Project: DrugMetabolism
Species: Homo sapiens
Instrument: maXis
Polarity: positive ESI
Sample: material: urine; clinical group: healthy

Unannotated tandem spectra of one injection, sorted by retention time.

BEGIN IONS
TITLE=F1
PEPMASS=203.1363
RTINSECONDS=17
85.024 16
100.071 15
114.998 5
116.068 5
126.088 5
133.969 4
143.110 9
145.046 8
160.959 4
161.125 4
172.106 12
178.971 10
179.976 8
185.131 7
186.960 5
188.127 4
197.041 5
203.139 100
END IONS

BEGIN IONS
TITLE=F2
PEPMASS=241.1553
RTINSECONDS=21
124.968 4
126.060 7
144.927 4
151.063 4
154.997 3
165.050 3
196.096 4
200.947 4
200.993 4
208.927 4
211.935 4
212.939 4
222.091 4
223.067 5
225.004 6
241.156 100
END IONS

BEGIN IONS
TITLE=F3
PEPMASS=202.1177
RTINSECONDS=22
85.023 7
88.070 13
99.063 8
114.050 11
114.977 6
115.080 6
132.058 4
137.073 9
138.926 5
140.107 9
155.079 5
158.004 7
158.125 9
159.940 7
160.967 6
173.091 12
177.933 5
178.973 4
202.120 100
END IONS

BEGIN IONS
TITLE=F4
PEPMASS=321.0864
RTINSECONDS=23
143.002 9
143.031 8
145.044 100
146.055 12
196.962 8
204.937 12
212.011 11
221.063 6
223.001 8
244.964 7
252.924 10
299.026 8
304.094 10
END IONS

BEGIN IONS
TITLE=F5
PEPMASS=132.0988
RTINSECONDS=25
86.092 100
87.098 15
90.972 7
132.100 63
END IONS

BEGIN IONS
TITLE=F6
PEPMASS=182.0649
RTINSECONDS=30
96.018 13
112.046 11
117.943 9
119.041 13
153.054 11
155.050 16
159.009 13
159.971 48
167.042 26
169.069 13
177.979 21
182.067 100
END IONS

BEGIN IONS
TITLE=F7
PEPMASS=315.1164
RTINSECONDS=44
105.031 7
106.035 5
149.058 100
150.059 18
154.948 5
188.920 3
246.070 9
252.933 8
257.916 5
266.996 11
269.977 5
272.928 5
274.993 3
286.970 4
END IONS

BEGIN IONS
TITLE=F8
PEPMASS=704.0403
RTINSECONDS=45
396.807 6
468.857 5
505.968 5
561.996 6
594.825 5
606.789 7
643.251 5
644.010 100
644.117 6
645.014 15
650.681 4
END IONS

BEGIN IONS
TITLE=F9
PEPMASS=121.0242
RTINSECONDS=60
107.024 5
121.025 100
END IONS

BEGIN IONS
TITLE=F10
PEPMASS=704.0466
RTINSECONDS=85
255.098 5
380.934 3
429.735 3
451.928 3
455.822 2
502.790 4
516.978 3
593.770 3
596.768 3
602.697 2
604.843 2
606.976 3
623.033 3
640.986 3
643.899 6
644.014 100
645.014 16
646.002 3
END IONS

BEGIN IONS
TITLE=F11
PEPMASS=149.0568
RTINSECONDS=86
99.003 5
105.041 5
110.988 8
149.056 100
END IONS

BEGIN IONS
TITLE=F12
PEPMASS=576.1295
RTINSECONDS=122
166.027 7
175.020 9
192.035 11
210.049 5
218.007 8
224.024 6
236.020 12
254.038 10
303.954 6
327.097 10
345.118 16
397.004 5
397.064 25
398.090 11
415.083 100
416.048 5
416.087 15
418.061 9
437.080 7
440.100 8
444.975 7
576.137 6
END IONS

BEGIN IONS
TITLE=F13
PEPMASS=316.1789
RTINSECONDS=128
105.015 6
105.029 13
149.059 100
150.062 13
151.064 6
155.066 8
164.924 5
183.919 8
194.994 15
196.987 5
198.898 7
213.013 5
214.969 8
232.984 8
247.909 5
255.025 11
256.984 10
274.996 5
292.037 5
294.960 5
300.986 6
END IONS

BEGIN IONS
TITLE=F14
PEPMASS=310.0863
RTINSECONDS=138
130.046 21
131.048 7
135.040 5
147.985 9
163.002 9
181.041 100
182.038 8
183.033 5
199.020 6
200.019 7
226.969 6
244.969 5
250.028 5
262.988 10
267.994 5
280.997 13
282.990 5
286.010 8
288.002 5
300.019 5
304.021 15
305.026 6
END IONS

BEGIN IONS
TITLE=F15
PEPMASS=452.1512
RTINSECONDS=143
125.080 4
149.079 9
152.086 19
199.060 3
273.179 4
277.128 4
277.919 4
284.137 5
285.140 19
286.143 8
299.159 7
300.165 71
300.205 10
301.168 16
331.133 22
332.133 5
332.160 4
341.914 4
357.905 4
370.022 4
449.291 3
452.152 100
END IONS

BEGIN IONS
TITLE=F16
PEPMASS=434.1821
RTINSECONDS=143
181.003 9
194.986 5
197.095 5
199.105 20
215.111 5
259.151 8
274.832 5
283.029 8
301.045 10
309.830 10
314.931 5
331.240 5
332.845 5
336.052 7
373.242 5
434.179 100
END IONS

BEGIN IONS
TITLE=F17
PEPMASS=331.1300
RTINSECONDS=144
123.078 12
149.056 100
150.060 5
151.071 12
182.061 6
183.057 6
188.974 8
191.038 10
198.054 11
215.022 6
224.085 10
270.994 8
288.931 7
310.031 14
314.210 11
317.104 8
331.133 60
END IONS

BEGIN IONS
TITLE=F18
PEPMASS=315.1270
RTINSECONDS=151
105.032 14
123.114 6
149.056 100
150.057 13
154.940 10
164.923 11
177.029 9
213.001 6
214.976 15
230.080 7
231.008 6
272.897 8
278.983 9
279.150 8
283.133 6
291.007 6
END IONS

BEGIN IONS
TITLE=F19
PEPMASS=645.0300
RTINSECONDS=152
313.034 77
330.937 77
391.446 83
418.748 67
461.459 100
463.940 87
468.772 60
469.049 80
478.814 63
486.774 77
500.398 97
500.882 53
513.894 77
523.193 93
524.848 53
552.969 80
554.218 63
587.083 67
588.865 57
603.012 60
605.772 100
623.039 70
END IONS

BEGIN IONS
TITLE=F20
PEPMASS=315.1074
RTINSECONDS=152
136.926 7
149.030 15
149.057 100
150.060 11
185.082 8
192.912 6
203.134 8
214.906 7
214.960 7
234.991 7
236.007 6
236.953 6
237.088 7
257.005 7
258.076 5
280.117 6
290.919 11
300.127 7
311.067 8
END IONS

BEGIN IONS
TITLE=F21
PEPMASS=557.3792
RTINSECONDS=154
83.013 9
173.960 11
204.115 9
258.197 8
259.050 6
260.199 10
261.165 5
261.205 100
262.210 18
263.211 6
296.160 13
336.821 6
364.973 9
379.863 7
405.176 7
438.013 5
444.011 7
454.821 8
495.028 8
496.734 9
509.189 6
END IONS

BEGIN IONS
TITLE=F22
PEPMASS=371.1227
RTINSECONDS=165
190.082 30
191.089 10
196.072 4
204.027 28
205.038 6
220.044 17
221.030 47
222.033 11
223.023 4
248.997 6
250.013 4
268.944 4
291.045 4
298.989 6
299.983 8
307.913 4
323.034 5
328.803 4
353.121 8
353.158 5
354.129 6
371.121 100
END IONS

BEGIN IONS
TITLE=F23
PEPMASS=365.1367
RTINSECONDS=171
150.089 16
152.087 36
164.075 5
168.100 9
169.116 4
182.041 4
184.105 6
189.011 5
214.050 7
214.931 4
243.100 4
244.948 4
252.885 6
258.037 4
275.130 5
284.126 5
294.952 7
299.168 5
328.052 6
343.965 4
345.189 4
365.137 100
END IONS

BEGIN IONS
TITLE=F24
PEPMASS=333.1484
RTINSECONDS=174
89.054 3
120.066 4
149.054 31
150.087 15
151.093 15
152.089 11
168.104 5
182.062 32
210.897 4
223.050 5
237.172 5
241.200 3
251.077 4
261.143 4
286.925 4
288.945 3
290.875 4
300.166 22
316.104 5
331.131 29
331.235 6
333.147 100
END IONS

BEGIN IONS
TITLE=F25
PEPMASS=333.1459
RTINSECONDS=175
121.081 3
136.073 7
149.058 56
150.035 4
150.057 4
150.088 17
151.087 3
152.087 11
166.029 6
168.100 6
182.064 39
183.060 6
216.103 4
265.072 3
283.126 5
299.160 3
300.164 7
301.171 8
309.129 3
331.130 63
331.209 5
333.146 100
END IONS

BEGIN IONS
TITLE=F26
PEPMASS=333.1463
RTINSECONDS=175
98.969 4
120.081 3
149.057 52
150.086 7
152.096 4
153.089 4
168.098 8
182.064 26
195.100 4
214.983 4
233.040 5
250.148 4
252.905 4
283.127 8
292.962 5
297.142 8
298.151 6
300.167 12
316.100 9
331.131 100
331.221 13
333.145 89
END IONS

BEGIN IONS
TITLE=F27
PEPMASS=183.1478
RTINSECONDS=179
85.058 3
90.943 6
113.025 3
124.054 5
131.969 3
133.859 2
141.956 9
143.084 4
156.135 100
157.139 14
159.967 9
161.104 9
162.093 3
177.970 3
179.109 3
183.146 66
END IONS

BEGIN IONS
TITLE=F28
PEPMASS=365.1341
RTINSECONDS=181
150.094 6
151.096 6
152.075 5
168.089 7
192.844 8
202.106 5
207.051 7
214.050 6
216.915 5
223.033 6
226.906 8
243.181 5
261.884 5
301.187 13
311.200 7
318.993 6
323.019 6
338.998 5
339.038 9
348.953 6
363.197 8
365.133 100
END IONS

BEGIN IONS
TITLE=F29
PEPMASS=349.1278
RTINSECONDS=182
119.086 6
151.095 5
168.099 5
169.075 6
183.084 6
187.105 13
219.057 7
222.881 5
223.096 5
227.200 7
245.151 10
264.004 6
264.081 100
265.081 9
275.171 8
287.958 5
290.067 12
292.028 5
308.940 9
329.078 8
339.001 9
347.203 6
END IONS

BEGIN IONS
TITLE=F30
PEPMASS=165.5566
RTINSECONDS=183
100.058 51
126.066 100
128.058 45
136.071 30
138.007 39
142.054 32
143.991 25
148.073 41
149.005 28
156.042 51
162.003 23
164.026 32
END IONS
